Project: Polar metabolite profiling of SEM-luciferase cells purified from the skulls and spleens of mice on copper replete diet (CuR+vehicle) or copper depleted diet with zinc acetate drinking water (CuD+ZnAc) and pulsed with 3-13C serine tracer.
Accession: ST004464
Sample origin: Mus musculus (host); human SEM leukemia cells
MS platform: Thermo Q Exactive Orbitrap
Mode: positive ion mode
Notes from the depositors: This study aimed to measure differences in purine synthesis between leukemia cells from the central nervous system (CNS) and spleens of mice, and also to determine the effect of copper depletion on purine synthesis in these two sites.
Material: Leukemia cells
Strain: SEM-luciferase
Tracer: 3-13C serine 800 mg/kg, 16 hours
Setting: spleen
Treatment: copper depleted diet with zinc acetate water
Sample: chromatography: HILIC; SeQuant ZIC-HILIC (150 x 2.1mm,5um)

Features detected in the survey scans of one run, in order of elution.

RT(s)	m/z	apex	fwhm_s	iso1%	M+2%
195	95.060	1.9e5	15	-	-
195	246.164	1.3e5	10	-	-
195	180.174	1.2e5	33	-	-
195	319.006	1.1e5	8	-	-
196	198.086	3.3e5	52	-	-
196	150.026	2.9e5	138	-	-
196	118.122	1.4e5	22	-	-
196	210.110	1.2e5	10	-	-
196	302.221	1.1e5	23	-	-
196	413.754	9.9e4	10	-	-
197	98.071	6.5e5	9	-	-
197	131.033	6.3e5	13	-	-
197	85.076	4.2e5	8	-	-
197	344.100	2.1e5	32	-	-
197	235.003	1.8e5	11	-	-
197	537.157	1.6e5	45	-	-
197	171.076	1.4e5	15	-	-
197	174.127	1.3e5	43	-	-
197	286.088	1.2e5	8	-	-
197	314.330	1.2e5	17	-	-
198	127.086	2.9e5	24	-	-
198	202.107	2.3e5	48	-	-
198	445.696	1.8e5	17	-	-
198	360.345	1.1e5	6	-	-
199	231.093	1.8e5	16	-	-
199	502.213	1.5e5	94	-	-
199	254.205	1.4e5	93	-	-
199	445.309	1.2e5	22	-	-
199	244.148	1.2e5	20	-	-
199	163.132	1.2e5	11	-	-
199	797.592	1.2e5	24	-	-
199	222.028	1.1e5	11	-	-
201	333.286	1.3e5	26	-	-
201	135.101	1.3e5	11	-	-
203	208.204	1.8e5	36	-	-
203	767.509	1.5e5	15	-	-
203	296.247	9.7e4	14	-	-
204	136.039	2.5e5	159	-	-
204	402.983	1.9e5	41	-	-
204	356.262	1.8e5	40	-	-
204	258.162	1.5e5	39	-	-
204	419.090	1.5e5	38	-	-
204	433.305	1.5e5	13	-	-
204	413.938	1.2e5	14	-	-
204	810.025	1.2e5	11	-	-
204	230.061	1.1e5	6	-	-
205	165.017	1.8e5	61	-	-
205	234.144	1.6e5	46	-	-
205	271.087	1.5e5	28	-	-
205	334.296	1.2e5	17	-	-
205	770.570	1.1e5	30	-	-
206	129.104	3.1e5	6	-	-
206	484.225	1.3e5	10	-	-
206	277.170	1.2e5	14	-	-
206	147.080	1.1e5	9	-	-
207	232.077	1.9e5	24	-	-
207	421.312	1.5e5	63	-	-
207	157.133	1.0e5	7	-	-
207	156.101	9.4e4	8	-	-
208	309.215	1.2e5	10	-	-
208	359.188	1.0e5	15	-	-
211	172.060	3.4e5	22	-	-
212	241.150	2.3e5	26	-	-
212	277.190	1.2e5	7	-	-
212	281.165	1.1e5	13	-	-
213	239.171	4.5e5	21	-	-
213	97.076	3.7e5	8	-	-
213	326.994	1.8e5	85	-	-
213	796.510	1.3e5	16	-	-
213	272.214	1.2e5	9	-	-
213	299.246	9.9e4	22	-	-
213	90.658	8.2e4	30	-	-
214	219.054	1.8e5	44	-	-
214	199.143	1.4e5	63	-	-
214	413.753	1.3e5	11	-	-
214	261.061	1.3e5	117	-	-
214	131.085	1.2e5	76	-	-
214	264.071	1.2e5	30	-	-
214	445.697	9.9e4	8	-	-
215	112.086	5.6e5	9	-	-
215	791.936	4.6e5	7	-	-
215	270.053	3.2e5	30	-	-
215	137.082	2.7e5	10	-	-
215	256.257	2.6e5	78	-	-
215	366.986	2.1e5	15	-	-
215	449.954	1.5e5	10	-	-
215	369.332	1.5e5	18	-	-
215	222.146	1.3e5	21	-	-
215	229.150	1.2e5	16	-	-
215	228.155	1.1e5	15	-	-
215	270.235	9.3e4	10	-	-
216	162.075	4.0e5	20	-	-
216	157.096	3.0e5	20	-	-
216	221.118	2.7e5	52	-	-
216	414.208	1.7e5	21	-	-
216	283.181	1.7e5	147	-	-
216	295.142	1.6e5	86	-	-
216	813.587	1.4e5	8	-	-
216	218.099	1.2e5	9	-	-
216	271.219	1.1e5	72	-	-
216	114.110	1.1e5	21	-	-
216	288.243	1.1e5	18	-	-
216	114.054	1.1e5	25	-	-
216	165.113	9.9e4	8	-	-
216	604.023	8.8e4	7	-	-
216	227.172	8.5e4	15	-	-
218	355.324	1.5e5	54	-	-
218	366.354	1.4e5	77	-	-
218	210.132	1.3e5	16	-	-
218	295.215	1.3e5	62	-	-
218	437.349	1.2e5	31	-	-
218	311.210	1.1e5	37	-	-
218	184.132	1.1e5	8	-	-
218	600.433	1.0e5	10	-	-
218	484.224	1.0e5	11	-	-
218	296.247	9.7e4	29	-	-
218	336.296	9.7e4	25	-	-
218	128.143	8.8e4	20	-	-
219	364.971	1.4e5	8	-	-
219	377.307	1.4e5	80	-	-
219	210.183	1.2e5	85	-	-
219	290.231	9.0e4	17	-	-
220	120.044	1.9e5	144	-	-
220	286.082	1.3e5	15	-	-
220	368.406	1.3e5	60	-	-
220	121.075	1.1e5	15	-	-
220	147.080	1.1e5	15	-	-
220	222.109	9.9e4	11	-	-
221	150.127	1.5e5	72	-	-
221	282.106	1.4e5	29	-	-
221	207.015	1.2e5	9	-	-
221	123.080	1.2e5	13	-	-
221	182.080	1.1e5	8	-	-
221	212.210	1.1e5	8	-	-
221	159.148	1.1e5	17	-	-
221	164.143	9.9e4	11	-	-
221	572.052	9.3e4	8	-	-
222	311.025	1.9e5	25	-	-
222	200.127	1.3e5	53	-	-
222	174.106	1.1e5	15	-	-
223	147.120	2.5e5	20	-	-
223	283.069	2.0e5	84	-	-
223	321.301	1.5e5	13	-	-
223	344.190	1.2e5	15	-	-
223	846.412	9.1e4	5	-	-
224	176.105	1.3e5	16	-	-
224	772.589	8.7e4	14	-	-
226	336.009	2.5e5	76	-	-
226	103.054	1.3e5	25	-	-
226	152.047	8.7e4	16	-	-
227	158.089	1.8e5	22	-	-
227	433.305	9.9e4	8	-	-
227	95.060	9.8e4	22	-	-
227	309.215	9.0e4	7	-	-
228	289.061	1.3e5	16	-	-
228	413.755	1.2e5	6	-	-
228	157.133	1.1e5	24	-	-
228	747.538	1.0e5	9	-	-
229	537.157	1.5e5	53	-	-
229	281.165	1.2e5	25	-	-
229	412.914	8.9e4	9	-	-
230	111.081	6.4e5	25	-	-
230	334.099	6.2e5	24	-	-
230	199.116	2.1e5	25	-	-
230	284.285	2.0e5	57	-	-
230	414.029	1.7e5	15	-	-
230	178.117	1.3e5	14	-	-
230	238.085	1.2e5	82	-	-
230	243.044	1.2e5	22	-	-
230	313.225	1.1e5	33	-	-
230	165.113	1.0e5	6	-	-
231	171.102	1.6e5	28	-	-
231	315.040	1.3e5	25	-	-
231	445.309	1.1e5	30	-	-
231	306.070	1.1e5	9	-	-
231	227.172	1.0e5	14	-	-
231	195.076	9.5e4	26	-	-
231	682.453	9.1e4	54	-	-
231	153.090	7.1e4	16	-	-
231	191.052	7.1e4	10	-	-
233	133.079	9.0e4	17	-	-
233	448.208	7.9e4	7	-	-
234	167.089	6.9e5	29	-	-
234	347.092	1.7e5	21	-	-
234	114.110	1.0e5	9	-	-
234	180.174	9.1e4	36	-	-
234	123.116	8.6e4	6	-	-
234	121.039	7.8e4	6	-	-
234	216.083	7.7e4	15	-	-
234	258.199	7.0e4	9	-	-
235	73.076	3.4e5	10	-	-
235	152.107	2.0e5	31	-	-
235	271.037	1.4e5	25	-	-
235	217.137	1.0e5	23	-	-
235	272.214	9.0e4	8	-	-
235	435.913	8.9e4	13	-	-
235	190.106	8.2e4	14	-	-
236	214.142	8.3e4	6	-	-
236	709.457	7.9e4	15	-	-
237	282.269	2.0e5	75	-	-
